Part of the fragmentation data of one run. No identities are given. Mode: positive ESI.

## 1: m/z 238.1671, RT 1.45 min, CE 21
strong (>30%): 238.1668
medium (5-30%): 85.9157 102.1278 109.1228 131.0855 132.0888 223.1431 230.7978

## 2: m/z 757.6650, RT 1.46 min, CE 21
strong (>30%): 203.0851 281.0515 299.0612 341.0183 355.0706 359.0286 415.0362 429.0886
medium (5-30%): 84.1036 149.0447 167.0557 221.0845 225.0428 239.0948 295.1040 490.6550 503.1072 684.8738

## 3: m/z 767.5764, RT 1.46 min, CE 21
strong (>30%): 203.0849 606.5698
medium (5-30%): 109.8635 151.0830 273.7023 417.6982 604.5759 608.5683 706.2606

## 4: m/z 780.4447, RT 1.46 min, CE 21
strong (>30%): 203.0854 430.6974 780.4451
medium (5-30%): 93.0788 254.8234 256.8214 312.7835 314.7797 372.7376 374.7340 428.6997 432.6927 488.6554 490.6529 546.6113 548.6100

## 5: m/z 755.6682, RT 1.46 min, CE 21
strong (>30%): 203.0854
medium (5-30%): 90.0704 91.1182 115.0132 121.8902 133.8700 346.3091 409.6623 436.5357 703.0931

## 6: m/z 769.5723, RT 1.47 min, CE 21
strong (>30%): 139.8888 432.6911 490.6544 519.8286 541.6073 608.5643 662.5309

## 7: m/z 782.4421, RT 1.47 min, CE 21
strong (>30%): 782.4418
medium (5-30%): 196.8654 198.8625 254.8240 256.8205 258.8184 372.7375 374.7353 430.6963 432.6933 490.6518 548.6113 550.6080 666.5258
weak (<5%): 488.6545 546.6118 608.5659 625.0144

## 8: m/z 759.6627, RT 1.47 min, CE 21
strong (>30%): 203.0854 281.0515 282.0515 299.0614 300.0616 342.0182 355.0695 359.0281 416.0377 429.0885 504.1079
medium (5-30%): 149.0450 221.0846 239.0941 356.0712 415.0366 430.0914 431.0845

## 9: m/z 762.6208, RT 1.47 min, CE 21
strong (>30%): 265.0291 301.0608 331.9323 432.6900 446.4385 546.6141 548.6098 550.6068 591.3161

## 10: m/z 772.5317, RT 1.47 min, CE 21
strong (>30%): 432.6948 548.6124 664.5280 666.5236
medium (5-30%): 80.9478 256.8210 323.1577 430.6949 550.6111

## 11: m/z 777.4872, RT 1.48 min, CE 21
strong (>30%): 203.0856 724.4822
medium (5-30%): 184.9524 244.1445 254.8235 256.8211 258.8182 280.3514 488.6548 490.6513 576.7755 650.4643 722.4861

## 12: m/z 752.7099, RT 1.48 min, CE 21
strong (>30%): 80.9478 99.9999 112.0253 120.9164 198.8612 316.3799 330.2387 388.1783 392.0175 432.3550 544.2418 597.7651 625.0302

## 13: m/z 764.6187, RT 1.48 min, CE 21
strong (>30%): 80.9479 109.9320 111.0903 256.8224 423.3297 500.7250 530.7469 548.6090 550.6076 580.1509

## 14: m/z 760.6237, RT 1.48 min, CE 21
strong (>30%): 149.0448 281.0515 282.0509 299.0620 300.0613 359.0287 417.0351 429.0910 431.0852 548.6092
medium (5-30%): 221.0849 301.0592 305.1327 308.0898 361.0262 505.1074 546.6126 639.2951

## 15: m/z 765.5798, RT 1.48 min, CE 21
strong (>30%): 203.0856 604.5726 606.5685
medium (5-30%): 100.8657 155.9404 370.7403 372.7356 484.5002 488.6565 490.6527 523.0705

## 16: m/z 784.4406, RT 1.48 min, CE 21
strong (>30%): 784.4377
medium (5-30%): 203.0855 254.8240 256.8203 258.8184 314.7791 316.7759 372.7388 374.7346 376.7325 430.6972 432.6947 434.6906 490.6518 492.6501 548.6093 550.6085 668.5220

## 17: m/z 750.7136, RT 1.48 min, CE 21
strong (>30%): 80.9480 123.1151 274.2570 421.4470 487.6714 698.3983

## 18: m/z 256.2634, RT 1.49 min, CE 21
strong (>30%): 256.2635
medium (5-30%): 80.9479 82.9449 194.0092 198.8621
weak (<5%): 51.9864 138.9066 140.9035 195.0130 196.8650

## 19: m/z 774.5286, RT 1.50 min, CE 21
strong (>30%): 256.8214 434.6923 550.6083 666.5266 668.5203
medium (5-30%): 96.9224 218.1833 297.2915 389.7194 432.6938 449.3606 508.5025 512.0241 724.3255

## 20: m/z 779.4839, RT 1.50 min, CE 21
strong (>30%): 254.8243 256.8212 430.6970 490.6530 724.4878 726.4816
medium (5-30%): 83.0510 258.8188 309.2303 312.7807 365.1665 370.7426 372.7371 432.6953 492.6506 514.9425 548.6127 573.2358

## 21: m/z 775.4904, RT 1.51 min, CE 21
strong (>30%): 722.4860
medium (5-30%): 124.9858 183.9335 254.8246 256.8206 258.8188 370.7390 372.7383 430.6987 488.6558 490.6513 548.6146 613.1865 720.4879

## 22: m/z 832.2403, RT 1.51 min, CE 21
strong (>30%): 355.0705 832.2402
medium (5-30%): 149.0452 176.8682 221.0840 225.0432 239.0950 281.0518 299.0620 359.0273 415.0365 429.0873 441.3298 742.1063 782.5080

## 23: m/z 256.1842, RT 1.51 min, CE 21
strong (>30%): 80.9478 256.1841
medium (5-30%): 82.9449 138.9063 194.0094 198.8620
weak (<5%): 140.9037

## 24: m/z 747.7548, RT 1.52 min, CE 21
strong (>30%): 203.0849
medium (5-30%): 126.9729 266.2181 286.7895 496.4062 666.9854

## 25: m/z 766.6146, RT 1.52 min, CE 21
strong (>30%): 181.2112 353.0234 428.6992 550.6066 552.6058 586.7145 606.5673 608.5649 740.0239

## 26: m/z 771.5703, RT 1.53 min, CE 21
strong (>30%): 82.0892 151.9256 205.7937 221.0849 319.6827 502.3967 608.5645 610.5581 664.5262 666.5221 675.8542

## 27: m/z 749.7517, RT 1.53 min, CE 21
strong (>30%): 203.0857
medium (5-30%): 78.9352 107.9906 118.0843 168.0038 346.3856 382.7001 473.2511 494.6014

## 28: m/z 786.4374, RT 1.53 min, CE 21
strong (>30%): 786.4356
medium (5-30%): 200.8594 256.8216 258.8180 316.7787 374.7348 376.7321 430.6979 432.6937 434.6902 436.6884 550.6049 552.6034 610.5651 668.5211 680.5063
weak (<5%): 203.0710 490.6530

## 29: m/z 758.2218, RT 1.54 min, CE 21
strong (>30%): 299.0615 758.2212
medium (5-30%): 149.0448 221.0846 225.0428 281.0511 355.0703 359.0277 415.0365 429.0892 503.1063
weak (<5%): 91.0573 167.0549 239.0944 341.0197 447.7700 546.6127 561.3832

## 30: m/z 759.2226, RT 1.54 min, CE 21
strong (>30%): 759.2213
medium (5-30%): 149.0453 203.0853 221.0845 239.0943 281.0518 299.0609 300.0627 341.0173 355.0692 356.0699 359.0285 360.0279 415.0363 416.0365 429.0889 430.0899 546.6140

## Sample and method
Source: Homo sapiens; human cytomegalovirus
Instrument: Thermo Orbitrap Exploris 240
Run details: time: 72 hours post infection; material: cultured primary fibroblast cells; treatment: HCMV infection with vehicle (water); method: positive mode, reversed phase C18; strain: primary human foreskin fibroblasts (HFF); dna synthesis inhibtor: H20 Time
Data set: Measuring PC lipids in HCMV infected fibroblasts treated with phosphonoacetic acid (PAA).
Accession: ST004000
